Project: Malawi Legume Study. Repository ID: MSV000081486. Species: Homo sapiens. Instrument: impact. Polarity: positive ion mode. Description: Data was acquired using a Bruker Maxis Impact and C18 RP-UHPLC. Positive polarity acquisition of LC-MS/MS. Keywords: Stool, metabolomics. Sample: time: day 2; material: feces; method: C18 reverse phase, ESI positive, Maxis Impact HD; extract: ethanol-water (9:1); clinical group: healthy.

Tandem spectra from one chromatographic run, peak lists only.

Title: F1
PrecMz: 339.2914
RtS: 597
mz_array: [339.295, 337.100, 319.088, 315.972, 298.966, 271.954, 270.956, 264.196, 253.139, 187.017, 170.963, 170.026, 135.010, 93.071, 90.978]
intensity_array: [11, 100, 6, 5, 4, 5, 5, 5, 5, 6, 5, 4, 4, 9, 6]

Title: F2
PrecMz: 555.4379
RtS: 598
mz_array: [555.439, 553.849, 553.458, 553.342, 552.641, 551.633, 498.386, 491.222, 423.248, 384.971, 336.931, 328.237, 328.212, 327.245, 299.360, 273.181, 273.151, 256.960, 226.952, 218.928, 163.012, 90.977]
intensity_array: [100, 18, 5, 9, 22, 7, 5, 6, 9, 6, 5, 8, 6, 14, 5, 37, 8, 6, 7, 6, 7, 8]

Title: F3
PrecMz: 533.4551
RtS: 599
mz_array: [533.458, 531.824, 531.499, 531.364, 530.840, 529.987, 514.007, 465.227, 443.251, 395.048, 362.936, 333.164, 294.814, 281.183, 263.958, 226.953, 203.053, 158.963, 91.976, 91.008, 90.975, 81.065]
intensity_array: [100, 4, 10, 9, 4, 5, 6, 5, 4, 4, 9, 5, 4, 4, 4, 44, 6, 24, 4, 7, 18, 4]

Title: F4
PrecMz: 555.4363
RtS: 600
mz_array: [555.436, 553.853, 553.638, 553.336, 553.285, 552.634, 551.656, 545.816, 461.004, 400.946, 354.983, 328.228, 327.231, 327.046, 323.126, 299.194, 273.182, 242.302, 226.948, 216.929, 158.960, 80.949]
intensity_array: [100, 2, 2, 2, 3, 8, 2, 1, 1, 1, 1, 3, 21, 1, 2, 3, 15, 1, 2, 4, 2, 1]

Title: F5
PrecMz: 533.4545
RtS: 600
mz_array: [533.456, 531.509, 531.388, 531.248, 530.348, 490.417, 486.339, 469.028, 399.917, 363.957, 354.109, 338.989, 320.245, 305.750, 266.287, 245.172, 226.951, 213.095, 159.004, 158.963, 149.025, 90.976]
intensity_array: [100, 6, 18, 10, 11, 5, 6, 5, 6, 7, 7, 7, 5, 6, 5, 5, 49, 8, 5, 9, 5, 21]

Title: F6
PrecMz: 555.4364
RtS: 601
mz_array: [555.435, 553.845, 553.634, 553.560, 553.341, 552.684, 552.632, 537.530, 534.438, 491.024, 418.983, 398.106, 355.072, 338.128, 328.228, 327.707, 327.228, 293.129, 274.184, 273.180, 226.954, 216.920]
intensity_array: [100, 5, 3, 3, 3, 2, 5, 1, 2, 2, 1, 2, 1, 1, 5, 1, 31, 2, 5, 23, 3, 1]

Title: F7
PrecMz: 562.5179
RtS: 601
mz_array: [562.523, 560.523, 560.437, 560.390, 559.869, 559.507, 559.466, 559.380, 546.551, 505.265, 457.262, 383.114, 328.826, 263.236, 259.013, 255.020, 226.949, 226.122, 197.053, 184.890, 174.956, 158.965]
intensity_array: [100, 33, 5, 6, 3, 12, 12, 7, 3, 3, 3, 3, 3, 10, 3, 5, 18, 3, 4, 4, 4, 17]

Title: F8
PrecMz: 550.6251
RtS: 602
mz_array: [550.627, 537.426, 512.975, 494.010, 493.240, 457.404, 415.317, 366.190, 348.982, 337.998, 327.221, 327.192, 299.356, 299.200, 299.164, 298.345, 273.178, 249.112, 158.965, 152.021, 146.917, 90.977]
intensity_array: [100, 2, 2, 1, 1, 2, 2, 1, 1, 1, 2, 3, 4, 1, 2, 6, 2, 1, 2, 2, 1, 3]

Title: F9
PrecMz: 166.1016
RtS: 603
mz_array: [166.100, 150.071, 149.081, 148.089, 125.104, 125.081, 124.088, 112.063, 110.061, 107.056]
intensity_array: [89, 8, 6, 11, 8, 18, 100, 8, 10, 7]

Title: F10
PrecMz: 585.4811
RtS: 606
mz_array: [585.487, 582.838, 582.455, 582.359, 558.570, 544.058, 519.993, 513.983, 368.906, 362.926, 352.899, 311.220, 310.985, 270.988, 226.941, 184.965, 184.894, 162.126, 158.965, 129.989, 107.968, 80.945]
intensity_array: [100, 8, 18, 31, 9, 10, 11, 9, 10, 8, 8, 7, 8, 14, 7, 8, 9, 10, 23, 9, 8, 17]

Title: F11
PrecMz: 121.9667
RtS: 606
mz_array: [122.097, 122.058, 121.966, 121.934]
intensity_array: [22, 5, 100, 12]

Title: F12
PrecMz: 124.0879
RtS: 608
mz_array: [124.087, 83.061]
intensity_array: [100, 3]

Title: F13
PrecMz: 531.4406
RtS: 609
mz_array: [531.441, 487.979, 476.294, 462.975, 457.028, 448.103, 446.974, 397.212, 397.086, 396.878, 362.924, 354.099, 332.275, 325.206, 294.940, 257.186, 227.923, 226.952, 226.863, 184.886, 158.964, 90.976]
intensity_array: [88, 3, 4, 4, 3, 3, 4, 3, 3, 3, 8, 3, 4, 3, 8, 3, 4, 100, 4, 3, 27, 13]

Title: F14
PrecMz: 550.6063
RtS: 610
mz_array: [548.108, 547.651, 530.800, 479.260, 459.247, 451.268, 438.789, 353.039, 300.356, 299.351, 298.354, 291.071, 286.146, 256.943, 250.884, 226.023, 204.108, 175.958, 104.104, 90.975, 80.952, 78.926]
intensity_array: [10, 14, 12, 10, 10, 10, 12, 10, 17, 36, 100, 9, 13, 10, 17, 15, 12, 12, 12, 11, 20, 10]

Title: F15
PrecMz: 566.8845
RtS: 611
mz_array: [548.533, 498.974, 497.030, 432.964, 430.915, 362.934, 327.881, 299.178, 294.935, 282.280, 264.266, 248.971, 232.905, 226.950, 226.888, 195.969, 193.156, 184.887, 175.149, 161.014, 158.963, 111.115]
intensity_array: [8, 12, 8, 11, 23, 36, 8, 8, 12, 9, 13, 9, 8, 100, 11, 9, 9, 8, 10, 8, 46, 8]

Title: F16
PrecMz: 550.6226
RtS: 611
mz_array: [550.629, 504.889, 488.396, 487.335, 485.285, 482.962, 479.184, 375.348, 363.188, 345.009, 329.256, 326.963, 300.353, 299.354, 298.346, 293.177, 293.136, 284.297, 282.138, 261.035, 161.018, 135.008]
intensity_array: [100, 2, 2, 1, 2, 2, 1, 1, 2, 2, 1, 2, 1, 4, 10, 1, 2, 1, 1, 2, 2, 2]

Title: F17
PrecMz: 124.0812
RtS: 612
mz_array: [83.062, 83.031]
intensity_array: [100, 82]

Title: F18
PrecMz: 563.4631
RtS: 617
mz_array: [563.466, 561.601, 561.519, 561.448, 561.381, 561.327, 560.522, 560.383, 522.961, 503.339, 369.001, 362.937, 356.916, 353.237, 312.325, 264.271, 251.156, 226.951, 158.969, 124.033, 120.968, 90.976]
intensity_array: [100, 9, 14, 7, 19, 28, 20, 13, 6, 7, 7, 12, 8, 7, 9, 10, 6, 33, 18, 7, 6, 10]

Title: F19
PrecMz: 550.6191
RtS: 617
mz_array: [549.081, 548.588, 548.533, 547.467, 547.358, 543.985, 538.557, 508.902, 503.797, 439.279, 430.092, 380.354, 311.981, 299.354, 298.348, 284.275, 283.149, 259.077, 239.085, 215.089, 121.102, 87.045]
intensity_array: [26, 23, 31, 61, 26, 27, 21, 24, 22, 21, 21, 22, 37, 100, 86, 43, 24, 39, 22, 30, 27, 26]

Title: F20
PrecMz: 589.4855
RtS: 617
mz_array: [589.482, 587.546, 587.502, 587.414, 567.330, 565.384, 544.244, 534.012, 518.343, 469.010, 454.878, 424.148, 339.287, 330.028, 315.686, 282.280, 273.148, 235.964, 219.925, 218.920, 177.049, 158.964]
intensity_array: [100, 88, 35, 11, 10, 7, 7, 7, 7, 7, 7, 7, 7, 8, 8, 9, 6, 7, 8, 13, 7, 7]

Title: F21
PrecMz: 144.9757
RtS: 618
mz_array: [131.961, 123.963, 122.969, 121.966, 121.831, 116.974]
intensity_array: [12, 5, 2, 100, 1, 1]

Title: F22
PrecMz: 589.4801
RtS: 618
mz_array: [589.480, 587.542, 586.917, 557.932, 547.990, 519.336, 502.865, 456.306, 424.143, 420.874, 319.223, 301.173, 286.993, 259.110, 252.879, 226.957, 217.111, 210.992, 203.084, 107.966, 91.979, 90.978]
intensity_array: [100, 45, 9, 7, 6, 6, 8, 7, 6, 7, 5, 5, 7, 6, 5, 6, 5, 5, 6, 5, 6, 5]

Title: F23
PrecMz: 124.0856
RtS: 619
mz_array: [124.087, 107.062, 84.055, 83.059]
intensity_array: [100, 1, 2, 1]

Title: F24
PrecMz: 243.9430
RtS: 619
mz_array: [242.287, 242.246, 184.982, 174.935, 158.961, 146.072, 107.967, 90.975, 85.101]
intensity_array: [100, 7, 6, 8, 5, 4, 19, 5, 7]

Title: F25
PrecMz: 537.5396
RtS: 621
mz_array: [535.971, 522.512, 520.495, 494.997, 467.232, 403.025, 368.983, 353.827, 336.928, 311.305, 300.270, 299.310, 296.150, 295.149, 283.285, 282.280, 281.297, 258.008, 256.966, 241.058, 237.108, 90.973]
intensity_array: [8, 8, 8, 14, 8, 8, 9, 11, 20, 10, 10, 30, 8, 8, 14, 100, 35, 8, 9, 13, 10, 23]

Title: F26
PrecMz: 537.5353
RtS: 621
mz_array: [537.539, 535.493, 535.350, 535.288, 427.987, 385.196, 334.973, 300.317, 299.299, 283.267, 282.282, 281.295, 280.030, 257.985, 254.251, 237.231, 223.956, 216.924, 200.948, 107.957, 95.088, 90.973]
intensity_array: [72, 6, 13, 6, 6, 10, 6, 6, 14, 21, 100, 21, 7, 6, 12, 10, 6, 8, 6, 6, 6, 9]

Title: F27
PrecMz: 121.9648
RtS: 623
mz_array: [121.967, 105.067, 98.951]
intensity_array: [100, 14, 14]

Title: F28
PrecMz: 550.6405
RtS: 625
mz_array: [548.610, 548.536, 548.442, 529.434, 482.999, 344.223, 336.122, 327.223, 325.074, 299.351, 298.346, 296.323, 282.282, 281.004, 264.267, 242.288, 236.240, 226.954, 158.965, 107.967, 97.097, 90.977]
intensity_array: [30, 33, 26, 20, 23, 23, 25, 24, 25, 48, 100, 18, 38, 27, 38, 21, 63, 57, 34, 30, 21, 38]

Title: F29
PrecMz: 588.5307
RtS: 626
mz_array: [588.536, 586.569, 586.068, 585.555, 585.494, 565.227, 453.182, 437.216, 423.124, 364.960, 352.893, 325.117, 315.189, 299.139, 264.264, 255.951, 226.954, 200.951, 198.104, 158.962, 117.961, 90.977]
intensity_array: [100, 3, 3, 4, 2, 2, 4, 3, 2, 3, 4, 3, 3, 3, 2, 2, 9, 2, 3, 5, 3, 4]

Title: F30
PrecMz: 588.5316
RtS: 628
mz_array: [588.535, 586.230, 586.041, 531.043, 500.231, 494.905, 456.832, 456.172, 425.028, 380.986, 352.896, 350.940, 288.229, 281.933, 252.269, 226.953, 200.960, 181.090, 179.102, 145.890, 137.061, 80.948]
intensity_array: [100, 2, 3, 2, 2, 2, 2, 2, 2, 1, 4, 2, 1, 2, 2, 5, 3, 3, 2, 2, 2, 2]

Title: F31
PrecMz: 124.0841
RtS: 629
mz_array: [124.086, 107.056, 100.946, 84.045, 83.060, 82.064]
intensity_array: [100, 1, 1, 1, 2, 1]

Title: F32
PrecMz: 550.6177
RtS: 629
mz_array: [548.634, 548.559, 548.532, 485.192, 443.226, 412.019, 381.252, 380.959, 378.733, 358.939, 299.356, 298.352, 298.241, 283.293, 265.272, 264.284, 252.269, 181.079, 158.960, 95.082, 94.069, 90.977]
intensity_array: [19, 13, 11, 15, 11, 17, 12, 11, 10, 11, 10, 100, 10, 10, 10, 11, 9, 11, 10, 10, 10, 24]

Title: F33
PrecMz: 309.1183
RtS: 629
mz_array: [307.279, 307.149, 268.989, 243.027, 240.126, 239.089, 207.160, 192.094, 181.083, 177.095, 172.981, 107.967, 106.952, 90.975, 88.998]
intensity_array: [51, 51, 59, 49, 78, 92, 46, 59, 73, 46, 51, 59, 65, 100, 43]
